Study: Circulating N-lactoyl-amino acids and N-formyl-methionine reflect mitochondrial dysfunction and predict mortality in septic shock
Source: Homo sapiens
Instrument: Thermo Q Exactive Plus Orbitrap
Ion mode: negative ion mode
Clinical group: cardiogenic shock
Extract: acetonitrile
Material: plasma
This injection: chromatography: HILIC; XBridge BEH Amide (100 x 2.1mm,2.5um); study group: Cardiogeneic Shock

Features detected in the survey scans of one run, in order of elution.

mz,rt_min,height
955.987,5.94,1.5e5
371.015,5.94,1.5e5
91.030,5.94,1.3e5
468.699,5.94,1.1e5
258.047,5.96,5.4e5
140.992,5.96,5.2e5
340.051,5.96,3.4e5
400.072,5.96,2.9e5
422.054,5.96,2.8e5
504.057,5.96,2.2e5
141.058,5.96,1.6e5
115.077,5.96,1.5e5
514.051,5.98,5.3e5
176.044,5.98,3.6e5
596.054,5.98,3.0e5
114.020,5.98,2.6e5
208.020,5.98,2.5e5
659.002,5.98,2.2e5
304.995,5.98,2.0e5
681.067,5.98,2.0e5
482.074,5.98,1.8e5
93.010,5.98,9.4e4
435.058,6.00,7.7e5
517.061,6.00,4.2e5
239.078,6.00,3.1e5
113.993,6.00,2.3e5
623.065,6.00,2.1e5
211.031,6.00,2.0e5
172.033,6.00,1.8e5
234.070,6.00,1.7e5
114.056,6.00,7.9e4
377.056,6.02,6.7e5
295.052,6.02,6.4e5
459.059,6.02,4.6e5
541.062,6.02,2.5e5
328.000,6.02,2.1e5
678.057,6.02,1.7e5
126.017,6.02,1.7e5
90.019,6.02,9.8e4
141.031,6.03,6.3e5
141.001,6.03,5.8e5
113.036,6.03,3.6e5
153.028,6.03,2.4e5
235.032,6.03,1.9e5
483.059,6.03,1.8e5
319.052,6.05,4.1e5
275.039,6.05,4.1e5
401.056,6.05,2.2e5
92.026,6.05,8.6e4
118.041,6.07,1.9e5
154.012,6.07,1.8e5
236.016,6.07,1.4e5
146.025,6.07,1.3e5
123.956,6.07,1.1e5
185.076,6.09,3.2e5
146.046,6.11,8.1e5
338.095,6.11,6.6e5
168.028,6.11,3.6e5
420.098,6.11,2.9e5
250.031,6.11,2.6e5
174.037,6.11,1.8e5
126.006,6.11,1.7e5
141.036,6.13,7.4e5
171.028,6.13,3.2e5
647.972,6.13,3.2e5
143.991,6.13,1.7e5
354.017,6.13,1.4e5
305.083,6.13,1.0e5
141.042,6.15,5.3e5
721.959,6.15,5.2e5
97.027,6.15,2.7e5
739.502,6.15,2.6e5
802.954,6.15,2.5e5
73.002,6.15,1.8e5
762.961,6.17,7.9e5
140.994,6.17,5.9e5
533.991,6.17,3.7e5
619.020,6.17,3.4e5
606.971,6.17,3.2e5
304.844,6.17,3.1e5
688.973,6.17,2.9e5
222.908,6.17,2.8e5
950.928,6.17,2.2e5
701.022,6.17,2.2e5
741.956,6.17,2.1e5
329.988,6.17,2.0e5
292.011,6.17,2.0e5
305.052,6.17,1.9e5
722.462,6.17,1.8e5
223.058,6.17,8.4e4
778.992,6.19,6.0e5
70.340,6.19,5.6e5
780.000,6.19,5.3e5
223.029,6.19,5.2e5
860.995,6.19,3.5e5
803.962,6.19,3.5e5
155.033,6.19,3.0e5
729.976,6.19,2.4e5
897.945,6.19,2.3e5
472.037,6.19,2.3e5
96.009,6.19,2.3e5
553.014,6.19,2.0e5
280.979,6.19,1.9e5
891.025,6.19,1.9e5
938.947,6.19,1.6e5
623.982,6.19,1.5e5
362.982,6.19,1.4e5
111.020,6.19,1.3e5
88.563,6.19,1.2e5
70.451,6.19,1.2e5
691.194,6.19,9.6e4
709.979,6.21,8.0e5
305.038,6.21,7.9e5
680.958,6.21,7.5e5
961.047,6.21,7.3e5
127.997,6.21,7.1e5
791.982,6.21,6.4e5
985.009,6.21,6.0e5
586.974,6.21,5.9e5
143.024,6.21,5.5e5
885.964,6.21,5.3e5
873.984,6.21,4.3e5
832.984,6.21,4.3e5
904.009,6.21,3.8e5
594.990,6.21,3.7e5
553.988,6.21,3.5e5
635.992,6.21,3.3e5
76.257,6.21,3.3e5
862.003,6.21,3.2e5
657.499,6.21,3.1e5
79.451,6.21,2.8e5
884.956,6.21,2.7e5
966.959,6.21,2.5e5
874.486,6.21,2.2e5
856.944,6.21,1.9e5
897.509,6.21,1.9e5
73.002,6.21,1.9e5
770.978,6.21,1.7e5
125.993,6.21,1.6e5
886.467,6.21,1.3e5
82.114,6.21,1.2e5
117.259,6.21,1.1e5
124.047,6.21,1.0e5
692.939,6.21,9.6e4
627.976,6.23,7.5e5
141.038,6.23,7.5e5
223.011,6.23,7.4e5
304.851,6.23,3.4e5
81.991,6.23,3.3e5
768.021,6.23,3.0e5
575.495,6.23,2.9e5
751.482,6.23,2.8e5
545.973,6.23,2.7e5
108.007,6.23,2.2e5
386.779,6.23,2.2e5
673.029,6.23,2.1e5
676.992,6.23,2.1e5
124.006,6.23,1.9e5
141.965,6.23,1.7e5
565.969,6.23,1.6e5
166.994,6.23,1.5e5
292.004,6.23,1.2e5
681.461,6.23,1.2e5
413.170,6.25,3.8e5
598.955,6.25,3.3e5
639.956,6.25,2.1e5
733.941,6.25,1.5e5
868.925,6.25,1.3e5
450.980,6.26,6.8e5
368.977,6.26,5.2e5
286.974,6.26,5.1e5
516.952,6.26,1.7e5
118.051,6.28,6.8e5
155.046,6.28,6.6e5
204.971,6.28,6.5e5
193.035,6.28,6.4e5
87.009,6.28,5.2e5
222.062,6.28,5.1e5
164.978,6.28,2.7e5
113.036,6.28,2.3e5
114.020,6.28,2.3e5
113.025,6.28,2.0e5
352.946,6.28,1.7e5
225.062,6.28,1.6e5
125.025,6.28,1.2e5
270.943,6.28,1.1e5
196.983,6.28,1.1e5
90.019,6.28,1.0e5
157.994,6.28,9.8e4
136.052,6.28,8.5e4
123.048,6.28,7.2e4
103.022,6.28,3.6e4
100.986,6.30,7.4e5
165.040,6.30,6.6e5
581.044,6.30,4.7e5
663.048,6.30,1.7e5
539.033,6.30,1.7e5
74.025,6.30,1.5e5
621.036,6.30,1.1e5
327.069,6.30,1.0e5
